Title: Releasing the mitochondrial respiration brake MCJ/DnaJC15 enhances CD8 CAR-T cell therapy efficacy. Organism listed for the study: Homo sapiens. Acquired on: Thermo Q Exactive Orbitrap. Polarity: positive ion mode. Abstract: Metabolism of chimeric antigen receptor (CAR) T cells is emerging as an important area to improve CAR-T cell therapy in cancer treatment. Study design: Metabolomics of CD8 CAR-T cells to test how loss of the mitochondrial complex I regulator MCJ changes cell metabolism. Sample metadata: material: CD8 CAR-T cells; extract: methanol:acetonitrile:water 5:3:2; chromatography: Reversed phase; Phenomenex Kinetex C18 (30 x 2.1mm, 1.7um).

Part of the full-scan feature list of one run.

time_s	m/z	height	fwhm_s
25	242.964	5.5e4	11
25	238.952	3.1e4	14
25	219.988	3.0e4	12
25	256.014	2.2e4	5
25	148.977	1.6e4	6
26	162.034	2.4e4	9
26	210.097	2.0e4	10
26	128.019	4.8e4	12
27	119.086	2.0e4	5
27	143.082	1.7e4	4
27	181.993	2.7e4	10
27	190.988	2.0e4	5
27	101.107	2.0e4	2
27	159.149	1.8e4	5
27	158.081	1.8e4	5
27	156.991	1.5e4	3
27	316.212	9.3e4	2
27	223.118	6.2e4	2
27	141.091	5.2e4	21
27	191.971	1.8e4	2
27	167.143	1.7e4	7
27	142.035	1.5e4	3
28	131.974	1.1e5	19
28	214.987	8.7e4	13
28	173.985	8.6e4	14
28	84.960	5.8e4	18
28	464.129	3.8e4	4
28	225.148	2.0e4	6
28	225.185	1.9e4	7
28	207.138	1.8e4	2
28	149.018	5.1e4	9
28	210.933	4.5e4	12
28	234.134	2.2e4	4
28	96.081	1.9e4	4
28	209.946	1.6e4	5
29	328.233	1.0e5	2
29	200.972	9.6e4	20
29	158.961	7.8e4	13
29	150.058	2.2e4	4
29	151.030	1.8e4	2
29	175.119	1.8e4	3
29	256.263	1.6e4	2
29	130.966	2.5e4	9
29	95.049	2.2e4	5
29	238.928	2.2e4	6
29	132.048	1.9e4	5
29	611.185	1.8e4	4
29	171.993	8.1e4	12
29	191.053	4.9e4	18
29	157.086	4.2e4	7
29	149.018	4.1e4	4
29	129.102	4.1e4	2
29	208.191	3.2e4	11
29	213.160	3.0e4	2
29	213.018	2.0e4	3
29	248.100	1.8e4	4
29	154.123	1.7e4	4
30	458.689	8.9e4	2
30	157.974	2.0e4	5
30	354.915	1.8e4	2
30	239.149	6.9e4	2
30	245.945	2.0e4	3
31	828.090	1.7e5	2
31	621.319	1.6e5	2
31	827.923	1.6e5	2
31	706.369	6.4e4	2
31	181.029	1.4e5	18
31	384.772	1.4e5	3
31	706.083	8.7e4	2
31	823.429	8.7e4	2
31	617.948	8.4e4	2
31	823.595	8.3e4	2
31	223.154	8.1e4	2
31	150.055	7.9e4	2
31	195.088	7.7e4	20
31	214.003	7.2e4	13
31	256.851	7.1e4	2
31	125.060	5.0e4	2
31	149.096	3.6e4	19
31	153.033	3.5e4	15
31	257.128	1.6e5	1
31	165.031	1.2e5	29
31	91.053	1.1e5	1
31	111.092	1.1e5	25
31	150.128	8.4e4	7
31	165.051	7.1e4	18
31	187.097	5.4e4	3
31	236.164	3.7e4	17
31	151.087	3.0e4	17
32	83.775	1.9e5	1
32	446.259	1.6e5	2
32	193.144	1.5e5	1
32	267.180	1.4e5	1
32	90.091	1.3e5	7
32	139.112	1.2e5	2
32	448.290	1.0e5	1
32	371.101	7.8e4	25
32	198.005	7.2e4	3
32	90.526	6.7e4	6
32	413.266	6.3e4	2
32	213.138	5.5e4	3
32	283.263	5.4e4	21
32	145.035	4.8e4	15
32	108.081	4.6e4	3
32	149.030	4.4e4	4
32	136.112	3.9e4	5
32	261.917	3.7e4	6
32	162.998	3.2e4	11
32	111.044	3.2e4	15
32	373.062	1.9e5	1
32	171.138	1.1e5	2
32	490.286	9.7e4	2
32	277.143	5.2e4	3
32	123.092	5.2e4	11
32	234.170	3.6e4	16
32	240.181	1.6e5	2
32	251.103	1.6e5	2
32	143.040	1.6e5	17
32	123.117	1.4e5	2
32	634.744	1.4e5	1
32	210.111	6.4e4	2
32	200.201	6.0e4	2
32	332.207	4.6e4	2
32	213.148	4.5e4	21
32	110.009	3.8e4	14
33	115.075	1.1e5	4
33	107.085	9.4e4	7
33	97.065	6.9e4	8
33	167.999	5.2e4	14
33	151.075	4.8e4	10
33	199.133	4.1e4	21
33	271.916	3.8e4	4
33	163.112	3.6e4	21
33	153.091	1.3e5	23
33	172.133	1.6e5	2
33	227.128	1.2e5	3
33	302.145	1.1e5	2
33	155.107	7.7e4	5
33	168.016	7.6e4	12
33	171.102	7.3e4	16
33	139.075	6.5e4	24
34	404.073	2.0e5	1
34	326.081	1.9e5	1
34	174.091	1.8e5	1
34	399.004	1.8e5	1
34	385.220	1.7e5	1
34	384.236	1.5e5	2
34	362.254	1.1e5	2
34	285.131	1.1e5	2
34	358.986	9.5e4	1
34	137.107	7.5e4	7
34	287.147	6.7e4	1
34	363.046	1.7e5	1
34	397.080	1.3e5	1
34	111.968	7.0e4	20
34	294.192	6.5e4	3
34	274.201	6.4e4	4
34	213.112	6.1e4	3
34	195.102	5.0e4	9
34	197.117	4.9e4	5
34	214.123	1.5e5	2
34	308.207	9.9e4	2
34	211.133	7.3e4	9
34	193.123	5.2e4	9
34	137.096	4.9e4	11
34	288.180	4.6e4	4
34	109.065	4.0e4	9
35	307.111	1.6e5	2
35	97.991	1.3e5	9
35	216.160	1.1e5	1
35	123.080	1.0e5	10
35	165.091	9.0e4	3
35	185.024	6.2e4	12
35	111.080	5.6e4	7
35	139.963	5.3e4	14
35	147.117	5.2e4	6
35	253.143	4.7e4	4
35	360.238	4.4e4	4
35	107.070	1.8e5	23
35	185.115	1.1e5	6
35	123.040	1.0e5	11
35	111.039	9.9e4	7
35	207.159	9.6e4	2
35	302.196	7.9e4	1
35	139.123	7.1e4	21
35	141.091	7.1e4	3
35	165.128	5.1e4	6
35	153.033	4.4e4	4
35	145.035	4.2e4	2
35	193.974	4.1e4	4
35	124.039	3.8e4	6
36	208.039	1.8e5	11
36	237.955	1.0e5	5
36	179.107	8.2e4	6
36	195.006	7.4e4	8
36	290.196	6.9e4	1
36	218.978	6.4e4	8
36	167.999	6.4e4	8
36	198.005	6.3e4	5
36	173.985	5.7e4	6
